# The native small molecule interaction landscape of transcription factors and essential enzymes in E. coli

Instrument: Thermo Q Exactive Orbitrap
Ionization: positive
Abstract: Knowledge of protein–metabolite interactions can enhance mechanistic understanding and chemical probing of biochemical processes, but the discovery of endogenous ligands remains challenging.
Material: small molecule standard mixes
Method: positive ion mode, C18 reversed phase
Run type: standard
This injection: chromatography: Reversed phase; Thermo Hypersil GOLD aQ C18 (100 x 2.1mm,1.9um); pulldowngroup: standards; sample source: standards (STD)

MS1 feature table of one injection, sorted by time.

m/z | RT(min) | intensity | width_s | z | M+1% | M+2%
425.253 | 4.31 | 2.1e4 | 10 | - | - | -
407.242 | 4.31 | 2.0e4 | 13 | - | - | -
453.860 | 4.31 | 2.0e4 | 11 | - | - | -
167.070 | 4.33 | 2.3e5 | 4 | - | - | -
235.097 | 4.33 | 2.0e5 | 5 | - | - | -
219.175 | 4.33 | 2.0e5 | 6 | - | - | -
353.194 | 4.33 | 3.8e4 | 25 | - | - | -
393.100 | 4.33 | 3.5e4 | 4 | - | - | -
305.157 | 4.33 | 3.0e4 | 94 | - | - | -
377.232 | 4.33 | 2.4e4 | 29 | - | - | -
309.149 | 4.33 | 2.3e4 | 6 | - | - | -
328.321 | 4.33 | 2.3e4 | 14 | - | - | -
448.306 | 4.35 | 2.0e5 | 5 | - | - | -
466.316 | 4.35 | 1.6e5 | 5 | - | - | -
520.236 | 4.35 | 1.4e5 | 5 | 1 | 38 | -
488.299 | 4.35 | 1.2e5 | 5 | - | - | -
256.079 | 4.35 | 1.1e5 | 6 | - | - | -
273.110 | 4.35 | 5.9e4 | 6 | - | - | -
353.231 | 4.35 | 3.6e4 | 64 | - | - | -
606.349 | 4.35 | 2.2e4 | 4 | - | - | -
375.199 | 4.36 | 2.5e5 | 4 | 1 | 31 | -
359.999 | 4.36 | 2.2e5 | 4 | - | - | -
166.065 | 4.36 | 2.1e5 | 4 | - | - | -
256.043 | 4.36 | 1.6e5 | 8 | - | - | -
168.081 | 4.36 | 1.5e5 | 5 | - | - | -
257.051 | 4.36 | 1.3e5 | 6 | - | - | -
344.026 | 4.36 | 1.2e5 | 4 | - | - | -
271.066 | 4.36 | 1.2e5 | 4 | - | - | -
270.059 | 4.36 | 1.1e5 | 5 | - | - | -
374.014 | 4.36 | 1.1e5 | 4 | - | - | -
173.962 | 4.36 | 9.1e4 | 11 | - | - | -
349.970 | 4.36 | 8.9e4 | 5 | - | - | -
202.086 | 4.36 | 8.9e4 | 4 | - | - | -
325.793 | 4.36 | 8.6e4 | 5 | - | - | -
254.063 | 4.36 | 7.8e4 | 5 | - | - | -
301.127 | 4.36 | 7.5e4 | 4 | - | - | -
251.164 | 4.36 | 6.0e4 | 55 | - | - | -
202.032 | 4.36 | 5.5e4 | 5 | - | - | -
331.959 | 4.36 | 5.5e4 | 5 | - | - | -
185.154 | 4.36 | 4.3e4 | 75 | - | - | -
197.029 | 4.36 | 4.3e4 | 6 | - | - | -
255.071 | 4.36 | 4.2e4 | 7 | - | - | -
272.075 | 4.36 | 3.7e4 | 5 | - | - | -
174.037 | 4.36 | 2.8e4 | 5 | - | - | -
279.094 | 4.36 | 2.8e4 | 32 | - | - | -
165.164 | 4.36 | 2.6e4 | 19 | - | - | -
229.159 | 4.36 | 2.6e4 | 6 | - | - | -
335.240 | 4.36 | 1.9e4 | 11 | - | - | -
228.196 | 4.38 | 4.0e4 | 6 | - | - | -
281.211 | 4.38 | 3.6e4 | 122 | - | - | -
590.354 | 4.38 | 3.2e4 | 4 | - | - | -
278.248 | 4.38 | 2.6e4 | 10 | - | - | -
245.100 | 4.38 | 2.5e4 | 123 | - | - | -
321.169 | 4.38 | 1.9e4 | 6 | - | - | -
257.100 | 4.38 | 1.9e4 | 9 | - | - | -
347.184 | 4.40 | 2.6e5 | 6 | 1 | 16 | -
271.133 | 4.40 | 1.9e5 | 4 | - | - | -
269.139 | 4.40 | 1.1e5 | 6 | - | - | -
331.131 | 4.40 | 6.4e4 | 4 | - | - | -
279.194 | 4.40 | 5.7e4 | 46 | - | - | -
259.131 | 4.40 | 5.0e4 | 4 | - | - | -
369.348 | 4.40 | 3.6e4 | 6 | - | - | -
183.175 | 4.40 | 3.5e4 | 40 | - | - | -
282.207 | 4.42 | 1.0e5 | 4 | 1 | 27 | -
305.142 | 4.42 | 4.5e4 | 5 | - | - | -
211.097 | 4.42 | 2.7e4 | 18 | - | - | -
313.180 | 4.42 | 2.5e4 | 4 | - | - | -
415.190 | 4.44 | 8.3e4 | 4 | - | - | -
310.202 | 4.44 | 7.5e4 | 9 | - | - | -
287.222 | 4.44 | 5.3e4 | 5 | - | - | -
384.163 | 4.44 | 5.2e4 | 9 | - | - | -
306.280 | 4.44 | 4.6e4 | 8 | - | - | -
292.227 | 4.44 | 2.4e4 | 21 | - | - | -
362.327 | 4.45 | 1.7e5 | 7 | 1 | 19 | -
318.301 | 4.45 | 1.5e5 | 10 | 1 | 23 | -
221.190 | 4.45 | 8.8e4 | 10 | - | - | -
209.190 | 4.45 | 8.8e4 | 12 | - | - | -
273.206 | 4.45 | 8.7e4 | 7 | - | - | -
191.180 | 4.45 | 8.5e4 | 10 | - | - | -
318.281 | 4.45 | 8.2e4 | 7 | - | - | -
272.259 | 4.45 | 6.6e4 | 12 | - | - | -
411.199 | 4.45 | 5.2e4 | 4 | - | - | -
620.365 | 4.45 | 4.8e4 | 5 | - | - | -
254.248 | 4.45 | 4.4e4 | 8 | - | - | -
387.216 | 4.45 | 2.5e4 | 4 | - | - | -
310.238 | 4.45 | 2.4e4 | 12 | - | - | -
183.062 | 4.45 | 2.0e4 | 18 | - | - | -
406.353 | 4.47 | 2.4e5 | 7 | 1 | 26 | -
430.889 | 4.47 | 1.1e5 | 4 | - | - | -
432.886 | 4.47 | 8.1e4 | 4 | - | - | -
428.892 | 4.47 | 5.1e4 | 4 | - | - | -
277.111 | 4.47 | 3.9e4 | 8 | - | - | -
173.154 | 4.47 | 3.9e4 | 8 | - | - | -
229.086 | 4.47 | 3.3e4 | 4 | - | - | -
299.201 | 4.47 | 3.3e4 | 11 | - | - | -
231.138 | 4.47 | 2.8e4 | 11 | - | - | -
415.233 | 4.47 | 2.6e4 | 4 | - | - | -
450.380 | 4.49 | 1.9e5 | 7 | 1 | 27 | -
494.406 | 4.49 | 1.3e5 | 5 | - | - | -
239.071 | 4.49 | 1.1e5 | 65 | - | - | -
